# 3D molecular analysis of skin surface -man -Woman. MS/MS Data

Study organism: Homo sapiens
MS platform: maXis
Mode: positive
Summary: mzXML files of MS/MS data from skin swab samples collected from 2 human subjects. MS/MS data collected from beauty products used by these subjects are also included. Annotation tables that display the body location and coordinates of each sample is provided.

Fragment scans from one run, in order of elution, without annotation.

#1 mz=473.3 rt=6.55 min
117.9 = 9; 190.6 = 10; 198.0 = 8;
234.9 = 11; 237.0 = 10; 252.9 = 9;
269.2 = 9; 337.1 = 8; 341.2 = 11;
367.1 = 9; 369.1 = 9; 383.2 = 9;
389.1 = 8; 392.2 = 11; 393.4 = 10;
404.4 = 11; 407.1 = 22; 407.7 = 8;
408.2 = 14; 410.2 = 8; 421.1 = 12;
426.2 = 8; 428.2 = 9; 430.9 = 8;
457.6 = 11; 470.6 = 9; 473.3 = 9;
473.3 = 100

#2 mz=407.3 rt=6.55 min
80.4 = 11; 80.9 = 5; 81.2 = 7;
134.1 = 18; 144.5 = 2; 169.2 = 22;
177.1 = 19; 197.4 = 10; 235.1 = 20;
239.1 = 43; 240.1 = 23; 257.3 = 18;
263.3 = 25; 301.3 = 17; 319.3 = 17;
329.5 = 19; 339.2 = 33; 340.2 = 20;
346.0 = 25; 379.4 = 20; 380.4 = 18;
407.1 = 16; 407.3 = 100; 407.6 = 7

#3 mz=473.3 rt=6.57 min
117.0 = 6; 134.1 = 4; 145.0 = 3;
149.7 = 4; 150.1 = 6; 154.9 = 4;
181.9 = 6; 204.4 = 3; 250.2 = 7;
279.9 = 3; 283.1 = 4; 308.1 = 5;
327.6 = 4; 339.2 = 10; 349.1 = 3;
367.1 = 3; 382.7 = 4; 387.1 = 4;
390.1 = 4; 391.1 = 5; 403.1 = 4;
408.2 = 4; 432.8 = 5; 439.2 = 5;
468.0 = 4; 473.1 = 7; 473.3 = 4;
473.3 = 100

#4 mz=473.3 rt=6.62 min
114.1 = 6; 135.8 = 6; 142.2 = 4;
182.8 = 5; 305.4 = 5; 335.7 = 5;
339.1 = 4; 341.2 = 5; 349.1 = 5;
351.1 = 4; 353.1 = 3; 382.6 = 4;
389.1 = 4; 390.1 = 4; 408.2 = 4;
414.4 = 6; 426.2 = 4; 428.2 = 4;
429.4 = 4; 430.1 = 4; 431.2 = 5;
462.8 = 5; 464.5 = 4; 465.2 = 4;
466.6 = 4; 469.2 = 4; 471.5 = 4;
473.3 = 100

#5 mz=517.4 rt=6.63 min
202.9 = 12; 230.2 = 8; 231.2 = 8;
232.2 = 7; 235.1 = 22; 269.2 = 11;
298.2 = 12; 306.6 = 19; 308.3 = 8;
408.2 = 10; 451.4 = 13; 517.4 = 100;
517.6 = 3

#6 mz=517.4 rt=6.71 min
152.5 = 2; 181.7 = 11; 235.1 = 12;
376.7 = 19; 387.0 = 17; 407.1 = 10;
465.8 = 8; 494.6 = 7; 494.7 = 5;
501.3 = 11; 514.4 = 11; 517.4 = 100;
517.7 = 12

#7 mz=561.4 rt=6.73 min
83.5 = 8; 233.1 = 3; 355.1 = 9;
359.9 = 23; 382.3 = 22; 480.8 = 29;
551.7 = 13; 559.3 = 18; 561.4 = 100;
561.6 = 26

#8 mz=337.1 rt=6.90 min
157.1 = 12; 200.3 = 20; 233.2 = 20;
244.9 = 22; 298.3 = 15; 332.9 = 9;
334.6 = 13; 335.2 = 21; 335.2 = 17;
335.2 = 20; 337.1 = 100

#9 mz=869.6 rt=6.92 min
217.6 = 13; 227.0 = 7; 294.0 = 7;
340.9 = 11; 369.2 = 14; 407.1 = 8;
457.2 = 15; 526.9 = 11; 566.8 = 15;
568.2 = 8; 638.7 = 9; 663.4 = 6;
666.8 = 9; 729.8 = 14; 746.3 = 15;
776.5 = 12; 799.5 = 13; 826.0 = 11;
854.6 = 11; 865.6 = 13; 866.4 = 10;
867.4 = 9; 869.3 = 6; 869.6 = 100

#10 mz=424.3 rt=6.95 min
75.3 = 5; 103.6 = 8; 136.3 = 5;
158.1 = 7; 183.1 = 8; 192.5 = 8;
210.1 = 9; 216.4 = 5; 243.7 = 11;
284.4 = 7; 288.9 = 7; 309.2 = 6;
317.2 = 8; 323.3 = 8; 339.2 = 7;
340.2 = 5; 340.7 = 6; 355.2 = 8;
358.2 = 12; 386.2 = 5; 409.3 = 5;
413.3 = 6; 414.3 = 6; 421.8 = 8;
422.3 = 11; 424.1 = 5; 424.3 = 100;
424.4 = 8

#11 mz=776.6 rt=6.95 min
89.8 = 29; 177.1 = 46; 227.0 = 34;
319.2 = 27; 354.1 = 24; 377.4 = 29;
490.1 = 29; 492.9 = 24; 602.2 = 27;
614.8 = 30; 619.3 = 37; 643.8 = 36;
661.8 = 24; 689.8 = 41; 693.5 = 19;
693.8 = 17; 695.5 = 35; 707.4 = 32;
708.4 = 75; 709.5 = 32; 737.0 = 30;
760.5 = 41; 764.8 = 30; 769.9 = 33;
772.5 = 34; 773.4 = 34; 773.4 = 19;
776.6 = 100

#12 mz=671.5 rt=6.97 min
79.2 = 31; 79.3 = 50; 116.1 = 42;
120.7 = 60; 127.1 = 53; 128.9 = 43;
133.1 = 43; 137.8 = 46; 142.9 = 40;
213.2 = 41; 257.2 = 43; 297.2 = 43;
301.3 = 41; 353.2 = 33; 384.2 = 31;
389.4 = 47; 402.9 = 35; 442.3 = 32;
503.3 = 39; 503.3 = 35; 519.2 = 44;
605.5 = 45; 606.4 = 70; 627.5 = 33;
656.4 = 43; 669.0 = 38; 671.3 = 35;
671.5 = 100

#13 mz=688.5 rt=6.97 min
107.4 = 48; 159.0 = 58; 178.9 = 34;
181.7 = 37; 281.2 = 35; 329.4 = 37;
348.7 = 35; 380.4 = 57; 383.2 = 43;
391.2 = 36; 451.4 = 32; 451.5 = 36;
480.1 = 31; 484.8 = 31; 485.9 = 34;
487.1 = 46; 509.7 = 39; 519.2 = 59;
589.7 = 54; 605.4 = 80; 631.1 = 43;
638.8 = 44; 671.5 = 45; 672.5 = 33;
673.5 = 46; 673.6 = 39; 675.0 = 36;
688.5 = 100

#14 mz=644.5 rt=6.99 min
94.9 = 14; 104.7 = 19; 142.9 = 15;
179.5 = 19; 213.2 = 18; 252.3 = 18;
257.2 = 14; 266.2 = 18; 288.2 = 15;
299.1 = 18; 303.2 = 19; 303.3 = 18;
364.7 = 19; 383.2 = 30; 384.2 = 32;
401.2 = 13; 416.3 = 18; 459.3 = 12;
498.5 = 20; 542.0 = 15; 548.8 = 11;
562.4 = 16; 599.1 = 11; 627.5 = 19;
628.2 = 17; 636.6 = 13; 641.4 = 20;
644.5 = 100

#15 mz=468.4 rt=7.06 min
133.1 = 17; 157.1 = 14; 169.2 = 16;
177.1 = 18; 195.1 = 17; 221.1 = 19;
223.1 = 15; 227.7 = 15; 257.2 = 15;
265.2 = 15; 284.2 = 18; 301.3 = 34;
302.3 = 15; 317.7 = 18; 363.3 = 17;
383.2 = 27; 394.8 = 15; 421.2 = 16;
425.2 = 16; 451.1 = 17; 451.4 = 100;
451.4 = 21; 452.0 = 19; 452.4 = 48;
453.4 = 18; 461.4 = 17; 468.2 = 18;
468.4 = 60

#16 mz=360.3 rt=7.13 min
81.8 = 3; 91.0 = 4; 109.1 = 3;
117.8 = 3; 131.9 = 3; 142.5 = 4;
152.2 = 3; 176.5 = 3; 186.3 = 3;
195.1 = 6; 207.8 = 3; 219.9 = 4;
227.0 = 3; 259.3 = 3; 270.4 = 4;
281.2 = 16; 281.5 = 4; 290.9 = 3;
294.9 = 3; 308.7 = 3; 316.3 = 3;
329.2 = 3; 349.2 = 3; 350.8 = 3;
357.8 = 3; 360.3 = 100; 360.4 = 3;
360.4 = 3

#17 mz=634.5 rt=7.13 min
144.3 = 4; 219.9 = 5; 230.0 = 5;
277.1 = 5; 277.1 = 5; 297.1 = 5;
297.2 = 100; 298.2 = 5; 298.2 = 26;
340.2 = 4; 342.3 = 5; 360.3 = 54;
361.3 = 11; 563.2 = 4; 595.6 = 5;
612.6 = 5; 634.4 = 6

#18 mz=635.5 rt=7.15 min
90.2 = 21; 130.1 = 18; 164.2 = 22;
188.7 = 17; 226.9 = 14; 265.2 = 21;
285.8 = 14; 294.8 = 16; 295.6 = 21;
297.2 = 100; 298.2 = 28; 299.2 = 21;
326.3 = 16; 360.3 = 37; 361.3 = 17;
365.1 = 16; 377.3 = 13; 383.2 = 16;
528.8 = 13; 530.4 = 14; 553.4 = 17;
584.8 = 17; 633.1 = 14; 633.3 = 45;
633.4 = 22; 633.5 = 15; 633.5 = 16;
635.3 = 13

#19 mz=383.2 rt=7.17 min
77.5 = 16; 79.0 = 8; 107.1 = 61;
119.7 = 9; 125.0 = 14; 130.2 = 12;
141.1 = 16; 141.9 = 8; 142.9 = 20;
187.0 = 31; 188.0 = 12; 190.1 = 13;
241.3 = 12; 253.2 = 11; 293.3 = 20;
301.9 = 9; 303.3 = 35; 304.3 = 13;
310.0 = 6; 320.4 = 13; 338.3 = 11;
363.3 = 10; 367.9 = 18; 381.2 = 11;
381.3 = 10; 381.3 = 17; 383.2 = 100;
383.3 = 14

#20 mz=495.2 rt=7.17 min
100.2 = 16; 142.9 = 25; 193.2 = 18;
203.0 = 20; 278.1 = 21; 283.2 = 23;
365.6 = 26; 383.2 = 43; 415.2 = 32;
416.0 = 4; 424.9 = 27; 425.8 = 28;
427.1 = 23; 427.2 = 100; 427.3 = 10;
428.0 = 11; 428.2 = 68; 429.2 = 26;
429.3 = 21; 437.2 = 24; 493.2 = 26

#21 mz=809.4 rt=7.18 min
117.0 = 7; 131.0 = 12; 142.9 = 9;
144.3 = 8; 144.9 = 7; 211.6 = 12;
227.1 = 9; 310.3 = 7; 345.6 = 9;
345.7 = 7; 347.2 = 7; 368.3 = 7;
406.2 = 7; 407.2 = 8; 426.9 = 8;
427.0 = 7; 427.2 = 100; 428.2 = 39;
429.2 = 13; 430.2 = 8; 445.2 = 9;
461.2 = 7; 612.7 = 7; 663.3 = 7;
689.5 = 8; 716.5 = 9; 730.5 = 8;
809.4 = 17

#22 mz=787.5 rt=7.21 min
108.3 = 7; 134.2 = 8; 135.3 = 8;
149.5 = 9; 177.6 = 12; 193.6 = 10;
236.2 = 7; 239.4 = 5; 243.4 = 7;
325.3 = 100; 326.3 = 11; 376.3 = 12;
405.1 = 5; 405.2 = 45; 406.2 = 9;
407.2 = 9; 427.2 = 10; 427.2 = 8;
429.2 = 8; 502.6 = 7; 602.5 = 6;
631.2 = 9; 686.5 = 8; 708.1 = 8;
721.4 = 10; 740.2 = 7; 785.4 = 8;
787.4 = 11

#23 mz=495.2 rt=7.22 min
88.7 = 21; 100.8 = 23; 107.1 = 18;
221.5 = 16; 227.0 = 14; 250.4 = 22;
282.7 = 16; 303.3 = 30; 331.2 = 15;
347.3 = 19; 360.3 = 20; 375.2 = 15;
383.2 = 27; 387.0 = 15; 397.2 = 19;
415.2 = 16; 420.0 = 26; 427.1 = 27;
427.2 = 100; 427.3 = 14; 428.2 = 39;
428.2 = 23; 429.2 = 18; 430.2 = 21;
460.8 = 15; 493.3 = 27; 493.3 = 16;
495.3 = 16

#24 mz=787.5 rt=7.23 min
98.0 = 25; 174.9 = 12; 224.1 = 17;
255.2 = 24; 272.5 = 26; 320.3 = 12;
325.3 = 100; 326.3 = 22; 326.3 = 17;
327.3 = 12; 338.4 = 10; 347.2 = 19;
405.2 = 57; 405.4 = 22; 405.7 = 12;
406.2 = 16; 406.2 = 15; 407.2 = 14;
427.2 = 30; 427.2 = 22; 428.2 = 26;
428.2 = 15; 428.9 = 21; 576.7 = 12;
682.5 = 17; 708.5 = 10; 709.5 = 9;
787.4 = 14

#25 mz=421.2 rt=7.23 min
141.2 = 14; 197.1 = 23; 220.4 = 11;
223.9 = 13; 251.2 = 18; 253.2 = 20;
269.2 = 18; 271.2 = 17; 311.3 = 16;
321.1 = 6; 324.1 = 11; 325.3 = 100;
326.3 = 10; 335.0 = 13; 341.3 = 36;
343.2 = 19; 344.2 = 7; 378.7 = 14;
379.2 = 25; 405.2 = 23; 405.2 = 68;
406.2 = 12; 418.3 = 9; 419.2 = 22;
421.2 = 17

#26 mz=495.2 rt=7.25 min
95.4 = 9; 188.4 = 22; 222.3 = 11;
230.9 = 28; 307.2 = 13; 323.2 = 18;
327.2 = 7; 356.0 = 18; 362.9 = 16;
392.2 = 23; 393.2 = 14; 414.2 = 13;
427.2 = 100; 428.2 = 47; 429.2 = 66;
429.9 = 7; 430.2 = 31; 430.5 = 12;
433.5 = 6; 435.3 = 15; 453.3 = 19;
460.7 = 30; 492.2 = 14; 495.4 = 10

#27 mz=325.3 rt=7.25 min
143.8 = 18; 212.0 = 3; 249.3 = 34;
261.2 = 46; 262.1 = 13; 285.3 = 30;
293.7 = 27; 325.3 = 100

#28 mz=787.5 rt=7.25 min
99.2 = 15; 104.0 = 12; 233.3 = 9;
273.8 = 13; 315.3 = 14; 324.6 = 6;
325.3 = 100; 326.3 = 23; 326.4 = 5;
327.3 = 11; 328.4 = 5; 401.8 = 9;
405.2 = 13; 405.2 = 65; 405.3 = 5;
405.4 = 5; 406.2 = 10; 406.2 = 7;
406.5 = 10; 407.9 = 5; 408.9 = 7;
427.2 = 12; 526.6 = 13; 627.5 = 10;
708.5 = 12; 721.4 = 10; 723.4 = 9;
739.8 = 15

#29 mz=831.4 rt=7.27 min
142.9 = 12; 151.0 = 8; 159.1 = 7;
171.1 = 8; 186.5 = 10; 225.4 = 8;
252.2 = 7; 274.7 = 8; 284.0 = 8;
289.0 = 7; 289.5 = 8; 302.9 = 8;
339.2 = 8; 347.2 = 7; 374.6 = 7;
400.7 = 7; 426.9 = 7; 427.2 = 100;
428.2 = 20; 429.2 = 8; 431.2 = 7;
481.2 = 13; 563.2 = 7; 621.9 = 8;
631.2 = 7; 671.6 = 10; 699.2 = 7;
831.4 = 77

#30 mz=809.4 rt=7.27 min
96.0 = 8; 142.9 = 15; 227.0 = 7;
292.0 = 7; 325.3 = 6; 347.3 = 9;
348.5 = 7; 351.1 = 8; 365.1 = 6;
391.6 = 6; 427.1 = 8; 427.2 = 100;
427.3 = 8; 427.3 = 7; 428.1 = 9;
428.2 = 34; 429.2 = 7; 430.2 = 11;
434.3 = 7; 463.2 = 8; 531.2 = 6;
615.4 = 7; 729.5 = 18; 730.5 = 11;
730.5 = 9; 731.5 = 10; 745.4 = 7;
809.4 = 7

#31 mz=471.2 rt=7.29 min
84.9 = 4; 129.8 = 6; 142.9 = 5;
144.9 = 5; 186.5 = 4; 194.2 = 5;
219.2 = 7; 256.8 = 2; 303.2 = 2;
323.2 = 4; 347.3 = 6; 368.3 = 5;
391.3 = 4; 392.3 = 5; 395.8 = 4;
405.5 = 5; 410.1 = 5; 426.6 = 4;
427.2 = 5; 428.2 = 10; 429.2 = 11;
433.3 = 6; 451.2 = 3; 453.1 = 5;
463.6 = 3; 469.4 = 2; 471.2 = 100;
471.3 = 5

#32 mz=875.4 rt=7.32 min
79.5 = 11; 87.8 = 10; 115.5 = 11;
142.9 = 20; 163.8 = 11; 215.6 = 12;
249.4 = 15; 258.1 = 11; 299.3 = 11;
347.3 = 10; 347.3 = 11; 369.3 = 85;
370.3 = 31; 377.2 = 10; 388.5 = 13;
419.7 = 13; 427.2 = 26; 429.2 = 10;
449.3 = 100; 450.3 = 28; 451.3 = 15;
471.2 = 81; 472.2 = 18; 473.2 = 17;
563.2 = 10; 727.2 = 10; 792.7 = 11;
875.5 = 37

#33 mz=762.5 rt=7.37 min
199.6 = 8; 227.0 = 7; 279.0 = 7;
317.3 = 7; 337.1 = 8; 337.3 = 8;
361.3 = 7; 368.6 = 7; 369.3 = 52;
370.3 = 24; 371.3 = 5; 379.1 = 8;
383.6 = 5; 390.9 = 10; 446.5 = 6;
449.3 = 100; 450.3 = 24; 450.3 = 6;
451.3 = 10; 452.3 = 6; 454.4 = 6;
465.2 = 11; 471.2 = 15; 472.2 = 6;
533.2 = 10; 624.2 = 13; 694.3 = 8;
762.6 = 7

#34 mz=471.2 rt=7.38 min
113.9 = 2; 133.1 = 3; 142.9 = 11;
177.1 = 2; 195.1 = 5; 195.1 = 2;
196.8 = 2; 224.1 = 2; 231.0 = 2;
285.9 = 2; 290.2 = 2; 309.6 = 2;
326.9 = 2; 336.3 = 5; 391.3 = 32;
392.3 = 7; 413.2 = 2; 453.8 = 2;
462.8 = 2; 468.8 = 2; 469.3 = 2;
469.3 = 2; 470.9 = 2; 470.9 = 2;
471.1 = 2; 471.2 = 100; 471.3 = 2;
471.4 = 3

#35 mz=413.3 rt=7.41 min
88.1 = 19; 237.7 = 15; 295.6 = 23;
298.7 = 14; 300.3 = 21; 345.2 = 17;
370.8 = 23; 411.3 = 14; 413.2 = 16;
413.3 = 16; 413.3 = 100

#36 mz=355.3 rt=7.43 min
81.5 = 3; 84.9 = 3; 88.2 = 8;
147.1 = 7; 172.7 = 7; 208.5 = 8;
214.2 = 7; 218.7 = 5; 259.8 = 9;
266.8 = 6; 267.0 = 6; 267.2 = 3;
267.3 = 3; 267.6 = 4; 288.9 = 1;
295.3 = 8; 313.3 = 8; 314.3 = 7;
331.3 = 8; 353.2 = 5; 354.9 = 5;
355.3 = 100; 355.7 = 3

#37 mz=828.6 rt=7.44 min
90.4 = 10; 108.5 = 5; 116.9 = 7;
142.9 = 12; 175.1 = 6; 226.9 = 5;
239.1 = 8; 253.2 = 5; 307.2 = 5;
332.9 = 5; 394.6 = 7; 395.3 = 7;
403.3 = 7; 407.1 = 7; 413.3 = 5;
435.3 = 5; 437.2 = 5; 450.4 = 7;
471.2 = 5; 509.9 = 7; 515.1 = 5;
515.3 = 100; 516.3 = 16; 517.3 = 12;
541.2 = 7; 561.3 = 6; 713.4 = 5;
828.5 = 5

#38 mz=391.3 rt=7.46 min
149.0 = 33; 152.0 = 23; 155.2 = 32;
157.9 = 23; 177.1 = 32; 177.6 = 7;
193.3 = 20; 194.7 = 4; 195.1 = 22;
197.2 = 27; 221.2 = 13; 241.3 = 23;
285.3 = 25; 290.6 = 4; 336.0 = 25;
337.2 = 24; 347.3 = 22; 391.2 = 15;
391.3 = 20; 391.3 = 100

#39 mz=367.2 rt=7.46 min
169.1 = 4; 292.8 = 10; 350.9 = 6;
353.4 = 7; 365.1 = 49; 367.2 = 100

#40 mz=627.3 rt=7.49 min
116.2 = 12; 142.9 = 9; 288.9 = 10;
289.1 = 9; 291.2 = 10; 344.7 = 8;
347.3 = 11; 362.3 = 11; 365.5 = 8;
420.9 = 10; 435.3 = 7; 439.3 = 13;
440.3 = 17; 441.3 = 9; 515.2 = 5;
532.3 = 7; 545.3 = 7; 558.2 = 7;
559.0 = 7; 559.3 = 100; 560.3 = 41;
560.5 = 8; 561.3 = 9; 562.3 = 7;
563.4 = 6; 625.2 = 6; 627.3 = 22;
627.4 = 5

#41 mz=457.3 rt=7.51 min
90.4 = 7; 115.0 = 7; 117.1 = 6;
122.1 = 3; 128.4 = 4; 188.1 = 9;
249.4 = 5; 268.3 = 4; 335.6 = 5;
340.4 = 7; 341.4 = 4; 344.5 = 4;
362.3 = 3; 383.8 = 5; 384.3 = 2;
410.3 = 5; 437.8 = 9; 446.1 = 3;
454.5 = 3; 454.6 = 2; 455.0 = 3;
455.4 = 4; 457.1 = 6; 457.3 = 6;
457.4 = 100; 457.5 = 3; 457.6 = 2;
457.6 = 2

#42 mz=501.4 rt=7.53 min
96.7 = 8; 153.0 = 9; 155.0 = 11;
219.2 = 8; 226.9 = 8; 290.2 = 6;
317.5 = 6; 320.9 = 6; 340.1 = 5;
351.4 = 4; 359.3 = 12; 362.3 = 10;
363.3 = 8; 367.2 = 9; 372.3 = 6;
440.4 = 5; 455.0 = 7; 468.5 = 7;
476.9 = 13; 480.7 = 8; 480.8 = 10;
487.1 = 5; 497.9 = 7; 501.4 = 100

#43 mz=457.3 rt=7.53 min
137.1 = 12; 254.6 = 17; 298.1 = 12;
362.3 = 11; 362.3 = 14; 363.3 = 10;
457.4 = 100

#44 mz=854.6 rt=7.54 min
127.2 = 10; 143.0 = 9; 219.0 = 7;
242.0 = 8; 260.8 = 7; 297.8 = 9;
340.3 = 21; 366.9 = 9; 395.3 = 9;
396.3 = 8; 430.9 = 10; 435.3 = 9;
439.3 = 8; 457.4 = 7; 468.3 = 8;
515.3 = 100; 516.3 = 38; 516.8 = 8;
517.3 = 17; 517.3 = 8; 603.3 = 12;
616.3 = 7; 719.2 = 9; 753.5 = 9;
808.0 = 8; 831.8 = 7; 854.6 = 18;
854.7 = 8

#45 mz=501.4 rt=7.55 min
135.1 = 5; 137.1 = 8; 144.7 = 1;
197.9 = 11; 226.9 = 9; 288.9 = 5;
320.9 = 10; 362.3 = 23; 363.3 = 11;
364.4 = 5; 367.2 = 9; 372.8 = 9;
379.1 = 7; 421.3 = 11; 426.9 = 5;
438.3 = 13; 439.5 = 5; 450.7 = 8;
455.7 = 5; 458.3 = 8; 461.2 = 5;
473.2 = 11; 498.6 = 7; 499.3 = 5;
501.4 = 100; 501.5 = 2; 501.7 = 4

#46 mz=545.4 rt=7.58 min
153.6 = 8; 222.5 = 5; 271.0 = 13;
274.0 = 3; 362.7 = 11; 407.9 = 15;
457.3 = 14; 462.3 = 8; 481.5 = 8;
512.5 = 5; 545.4 = 100

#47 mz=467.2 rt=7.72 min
159.0 = 5; 207.9 = 7; 227.0 = 3;
239.1 = 7; 243.2 = 6; 286.2 = 6;
385.3 = 6; 413.7 = 5; 416.3 = 12;
416.8 = 5; 417.3 = 6; 417.8 = 5;
418.4 = 5; 427.3 = 6; 449.3 = 3;
453.2 = 5; 464.7 = 5; 467.0 = 4;
467.2 = 100

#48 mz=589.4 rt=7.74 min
158.3 = 6; 166.2 = 5; 171.2 = 4;
188.6 = 5; 221.1 = 8; 224.9 = 5;
227.2 = 5; 248.3 = 6; 338.1 = 6;
427.0 = 4; 435.8 = 5; 454.5 = 4;
460.3 = 5; 478.5 = 4; 525.8 = 4;
537.4 = 6; 547.4 = 6; 548.3 = 6;
549.3 = 5; 555.0 = 8; 555.3 = 7;
555.8 = 7; 556.3 = 7; 556.8 = 4;
586.5 = 6; 587.4 = 5; 589.3 = 8;
589.4 = 100

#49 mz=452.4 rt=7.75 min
129.1 = 8; 133.1 = 10; 155.9 = 9;
159.1 = 11; 180.9 = 9; 209.9 = 8;
221.1 = 14; 239.1 = 19; 240.2 = 22;
257.3 = 7; 261.2 = 10; 285.3 = 13;
301.7 = 10; 321.0 = 11; 330.3 = 13;
338.1 = 11; 407.3 = 7; 411.3 = 7;
413.3 = 8; 432.5 = 12; 435.4 = 100;
435.8 = 5; 435.9 = 5; 436.4 = 8;
437.4 = 9; 438.7 = 8; 452.3 = 12;
452.4 = 32

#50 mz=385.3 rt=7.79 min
177.5 = 22; 233.3 = 3; 277.0 = 23;
320.1 = 22; 322.4 = 23; 325.3 = 18;
326.3 = 15; 333.1 = 16; 360.2 = 24;
368.4 = 21; 383.3 = 28; 385.0 = 7;
385.3 = 100; 385.5 = 21

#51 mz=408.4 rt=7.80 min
96.2 = 19; 118.5 = 25; 159.1 = 20;
177.1 = 29; 195.1 = 26; 195.1 = 18;
196.1 = 16; 196.3 = 8; 271.0 = 20;
277.6 = 5; 285.3 = 19; 286.3 = 12;
329.3 = 19; 350.4 = 15; 367.2 = 17;
376.8 = 20; 391.2 = 12; 391.3 = 100;
391.4 = 16; 392.3 = 7; 392.3 = 24;
392.8 = 7; 393.6 = 9; 395.4 = 8;
403.2 = 11; 406.2 = 16; 406.3 = 16;
408.4 = 9
